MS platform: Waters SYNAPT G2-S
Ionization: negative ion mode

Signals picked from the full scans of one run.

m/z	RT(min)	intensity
311.185	7.33	1.1e3
541.031	7.33	7.7e2
351.017	7.33	3.8e2
392.993	7.33	3.7e2
237.149	7.33	3.4e2
353.234	7.33	3.4e2
765.445	7.35	4.0e3
487.307	7.35	1.0e3
487.238	7.35	8.5e2
360.066	7.35	4.4e2
367.212	7.35	3.9e2
471.089	7.35	3.9e2
353.107	7.35	3.7e2
253.181	7.35	3.7e2
183.103	7.37	2.0e3
561.258	7.37	8.3e2
358.133	7.37	6.7e2
275.096	7.37	6.5e2
297.171	7.37	5.0e2
251.092	7.37	3.2e2
146.961	7.37	3.0e2
471.134	7.39	2.7e3
264.124	7.39	2.3e3
501.166	7.39	1.7e3
353.198	7.39	1.0e3
403.191	7.39	3.1e2
485.328	7.41	4.6e3
235.134	7.41	3.2e3
359.063	7.41	2.6e3
391.285	7.41	2.1e3
471.311	7.41	1.6e3
437.293	7.41	7.2e2
525.248	7.42	4.1e3
193.087	7.42	8.6e2
233.119	7.42	7.4e2
319.116	7.42	6.9e2
1067.546	7.42	6.1e2
207.138	7.42	4.6e2
343.050	7.42	4.3e2
447.239	7.44	1.1e3
381.192	7.44	9.3e2
361.166	7.46	9.2e2
367.158	7.46	3.0e2
342.138	7.47	1.4e3
311.151	7.49	4.3e2
572.305	7.49	4.0e2
351.054	7.51	2.6e3
277.108	7.54	5.6e2
279.124	7.54	4.4e2
322.047	7.54	3.2e2
471.312	7.55	3.5e3
293.139	7.55	3.2e3
403.176	7.55	8.1e2
405.192	7.55	5.7e2
279.197	7.55	4.7e2
311.223	7.57	3.2e3
313.238	7.57	1.3e3
335.187	7.57	8.0e2
349.202	7.57	6.5e2
267.124	7.57	4.5e2
414.154	7.57	4.1e2
265.148	7.57	3.8e2
383.209	7.57	3.4e2
581.254	7.57	3.2e2
296.097	7.59	5.1e2
391.285	7.61	1.3e3
309.170	7.61	8.3e2
323.024	7.61	7.9e2
921.490	7.61	5.1e2
379.013	7.62	1.8e3
389.270	7.62	1.6e3
303.126	7.62	1.2e3
485.293	7.62	7.7e2
435.276	7.62	7.1e2
338.065	7.62	4.0e2
200.498	7.64	5.4e2
315.255	7.64	5.1e2
526.040	7.64	4.8e2
378.202	7.64	3.6e2
283.061	7.66	3.8e3
268.037	7.66	8.0e2
403.046	7.66	5.8e2
398.126	7.66	5.4e2
299.058	7.66	5.3e2
367.158	7.66	4.1e2
499.176	7.66	3.5e2
243.198	7.66	3.4e2
209.081	7.66	3.1e2
385.079	7.67	1.5e3
343.213	7.67	1.4e3
309.206	7.67	1.0e3
305.142	7.67	9.4e2
411.978	7.67	5.2e2
255.103	7.67	3.2e2
237.113	7.69	1.8e3
351.018	7.69	9.0e2
355.122	7.69	6.9e2
485.329	7.69	5.5e2
271.061	7.69	4.6e2
499.308	7.69	4.1e2
361.079	7.72	4.2e3
223.171	7.74	8.9e2
547.019	7.74	5.1e2
363.075	7.74	4.1e2
422.984	7.74	3.5e2
397.226	7.74	3.0e2
199.997	7.75	2.2e3
200.995	7.75	5.7e2
377.197	7.77	1.1e3
259.063	7.77	9.6e2
317.107	7.77	3.1e2
313.239	7.79	4.4e3
333.171	7.79	3.6e3
209.085	7.79	1.2e3
362.082	7.79	7.1e2
377.161	7.79	6.6e2
375.181	7.79	6.6e2
337.166	7.79	5.8e2
541.032	7.79	5.7e2
417.192	7.79	5.0e2
379.210	7.79	4.3e2
366.201	7.79	4.0e2
350.036	7.79	3.7e2
304.158	7.79	3.0e2
702.282	7.81	1.7e3
275.059	7.81	1.3e3
471.313	7.81	9.1e2
953.439	7.81	4.0e2
351.182	7.82	3.4e3
328.160	7.84	5.6e2
279.197	7.84	3.9e2
375.183	7.84	3.1e2
401.161	7.86	6.7e2
895.401	7.86	5.7e2
313.239	7.87	2.9e3
487.238	7.90	1.3e3
311.224	7.92	1.7e3
486.226	7.92	8.2e2
487.230	7.92	6.7e2
390.142	7.94	1.0e3
445.224	7.94	8.7e2
379.214	7.94	5.1e2
304.160	7.94	4.9e2
507.209	7.94	3.1e2
225.075	7.94	3.0e2
391.285	7.95	2.2e3
300.126	7.95	4.3e2
499.176	7.97	5.0e2
387.095	7.99	3.1e3
529.068	7.99	5.7e2
631.385	7.99	5.6e2
442.123	7.99	3.4e2
402.115	7.99	3.0e2
498.291	7.99	3.0e2
412.142	8.01	3.4e3
711.296	8.01	1.1e3
689.316	8.01	9.4e2
444.080	8.01	6.8e2
344.884	8.01	3.5e2
385.134	8.01	3.1e2
351.182	8.02	2.7e3
464.104	8.02	6.7e2
474.112	8.02	5.0e2
347.166	8.02	4.2e2
428.116	8.02	4.0e2
341.155	8.02	3.9e2
446.079	8.02	3.7e2
480.127	8.02	3.0e2
313.239	8.04	7.5e2
285.207	8.04	4.1e2
364.185	8.04	3.9e2
307.156	8.06	2.0e3
377.161	8.06	6.6e2
393.192	8.06	5.2e2
191.019	8.06	3.3e2
445.224	8.09	1.8e3
391.178	8.09	7.3e2
415.177	8.09	5.4e2
341.005	8.09	3.2e2
293.213	8.10	3.2e3
311.221	8.10	3.6e2
361.203	8.10	3.4e2
541.035	8.10	3.0e2
365.198	8.14	1.7e3
178.052	8.14	3.9e2
309.208	8.14	3.9e2
538.316	8.15	1.5e3
371.244	8.15	1.5e3
478.293	8.15	7.2e2
343.250	8.15	3.8e2
315.254	8.17	2.6e3
342.139	8.17	1.6e3
355.249	8.17	1.0e3
271.065	8.19	2.7e3
638.333	8.19	1.0e3
333.008	8.19	9.7e2
493.041	8.19	3.4e2
953.442	8.21	4.6e2
271.229	8.22	9.6e2
287.129	8.24	4.0e3
319.155	8.24	3.3e2
345.139	8.24	3.3e2
379.215	8.24	3.1e2
524.279	8.27	3.3e3
277.144	8.27	6.8e2
956.454	8.27	3.4e2
612.333	8.29	1.7e3
552.311	8.29	7.8e2
507.205	8.29	7.7e2
487.217	8.29	4.1e2
317.212	8.29	3.6e2
178.984	8.29	3.5e2
792.388	8.29	3.2e2
459.240	8.30	1.1e3
447.135	8.30	7.1e2
422.328	8.30	3.0e2
251.129	8.32	2.8e3
249.113	8.32	2.5e3
544.267	8.32	2.4e3
367.212	8.32	9.4e2
347.187	8.32	7.6e2
588.332	8.32	5.0e2
373.167	8.34	2.4e3
283.080	8.35	5.7e2
541.030	8.35	3.6e2
499.218	8.35	3.2e2
337.240	8.39	9.5e2
363.215	8.39	9.2e2
395.155	8.39	8.0e2
374.169	8.39	7.0e2
269.212	8.39	6.1e2
277.217	8.39	3.8e2
456.094	8.41	5.2e2
614.331	8.42	5.4e2
331.068	8.42	4.7e2
371.131	8.42	3.4e2
363.182	8.45	3.5e3
791.388	8.47	8.1e2
456.088	8.47	5.8e2
293.213	8.50	3.0e3
361.202	8.50	4.5e2
263.129	8.52	1.5e3
793.402	8.52	1.1e3
792.392	8.52	4.4e2
419.172	8.54	6.6e2
309.174	8.54	4.8e2
438.958	8.54	3.2e2
595.291	8.55	1.4e3
271.228	8.55	8.2e2
379.214	8.55	5.0e2
297.244	8.57	1.6e3
298.248	8.57	6.1e2
471.171	8.57	3.2e2
371.244	8.59	1.3e3
520.268	8.59	8.8e2
343.250	8.59	5.8e2
315.254	8.59	4.2e2
409.142	8.59	3.5e2
255.234	8.61	1.1e3
112.985	8.61	7.6e2
325.185	8.63	3.2e2
351.184	8.63	3.0e2
375.187	8.65	4.0e2
956.461	8.67	7.8e2
355.250	8.67	5.9e2
531.301	8.67	4.4e2
431.245	8.67	4.2e2
956.442	8.69	3.4e2
500.226	8.70	9.8e2
478.295	8.72	4.7e3
510.221	8.72	4.0e2
506.326	8.74	4.7e3
330.175	8.74	1.1e3
634.335	8.74	8.8e2
281.249	8.74	4.0e2
529.302	8.75	7.3e2
401.160	8.75	4.0e2
250.145	8.77	3.4e3
271.228	8.77	5.4e2
533.233	8.77	3.5e2
295.228	8.79	1.9e3
395.153	8.79	1.5e3
311.201	8.79	6.2e2
375.184	8.79	4.4e2
689.330	8.79	3.2e2
955.457	8.82	1.5e3
293.179	8.82	6.5e2
269.212	8.82	3.3e2
373.204	8.83	2.1e3
300.263	8.83	8.3e2
500.228	8.83	7.9e2
580.364	8.85	2.1e3
345.172	8.85	1.1e3
511.223	8.85	4.8e2
439.161	8.85	3.5e2
550.352	8.89	8.7e2
794.406	8.89	4.4e2
415.271	8.89	3.8e2
552.368	8.90	4.1e3
492.347	8.90	2.4e3
297.244	8.92	8.0e2
367.246	8.92	4.2e2
399.185	8.94	9.7e2
717.365	8.94	6.0e2
249.149	8.95	7.5e2
415.175	8.95	4.0e2
171.947	8.97	4.1e2
415.232	8.97	3.0e2
589.163	8.97	2.9e2
610.375	9.02	2.2e3
490.240	9.02	1.3e3
325.111	9.02	1.3e3
975.484	9.02	6.5e2
550.354	9.02	5.6e2
297.244	9.03	2.4e3
526.198	9.03	7.5e2
387.220	9.03	5.2e2
325.183	9.03	3.5e2
313.112	9.05	1.2e3
344.155	9.05	3.4e2
279.232	9.05	3.1e2
367.212	9.05	3.0e2
826.564	9.05	3.0e2
359.187	9.07	6.6e2
500.221	9.07	2.9e2
425.165	9.09	5.9e2
385.119	9.09	4.9e2
370.149	9.09	4.2e2
997.472	9.09	3.7e2
811.386	9.09	2.9e2
789.405	9.10	5.7e2
603.327	9.10	3.7e2
351.127	9.12	3.8e3
397.170	9.12	1.1e3
577.208	9.12	7.7e2
269.213	9.12	6.7e2
349.003	9.12	6.4e2
295.228	9.12	5.5e2
377.198	9.12	4.8e2
975.493	9.12	3.7e2
433.243	9.12	3.0e2
309.145	9.14	5.5e2
571.290	9.14	5.1e2
997.462	9.14	3.9e2
293.139	9.14	3.4e2
525.195	9.15	2.6e3
369.145	9.15	2.2e3
313.112	9.15	1.9e3
292.132	9.15	9.7e2
593.182	9.15	5.8e2
792.392	9.15	3.3e2
791.377	9.15	3.2e2
745.397	9.20	1.2e3
271.228	9.20	8.7e2
490.248	9.22	5.7e2
508.342	9.23	4.9e3
283.264	9.23	6.4e2
791.391	9.23	6.0e2
429.288	9.23	5.8e2
385.202	9.25	1.6e3
375.149	9.27	1.2e3
429.190	9.27	5.6e2
265.146	9.27	5.3e2
171.948	9.29	3.3e2
339.127	9.30	2.8e3
265.108	9.30	5.4e2
121.029	9.30	4.1e2
585.205	9.30	2.9e2
451.202	9.32	1.7e3
596.297	9.32	5.1e2
645.197	9.32	3.7e2
431.281	9.34	1.4e3
453.199	9.34	3.8e2
365.144	9.37	1.1e3
587.164	9.37	1.0e3
465.312	9.37	5.0e2
527.194	9.37	4.6e2
429.162	9.38	2.9e3
299.259	9.38	9.8e2
498.933	9.38	3.5e2
473.183	9.38	3.4e2
385.194	9.38	3.1e2
271.228	9.40	5.0e3
443.301	9.40	3.4e2
429.265	9.42	3.3e3
437.222	9.42	4.0e2
369.146	9.42	3.3e2
351.218	9.43	4.2e3
427.182	9.43	1.3e3
511.218	9.43	5.9e2
552.255	9.43	4.0e2
822.569	9.43	3.5e2
381.174	9.45	6.8e2
178.051	9.45	5.8e2
609.147	9.45	4.7e2
554.387	9.45	4.6e2
452.205	9.45	4.4e2
251.129	9.45	4.3e2
511.226	9.45	4.3e2
449.328	9.45	3.3e2
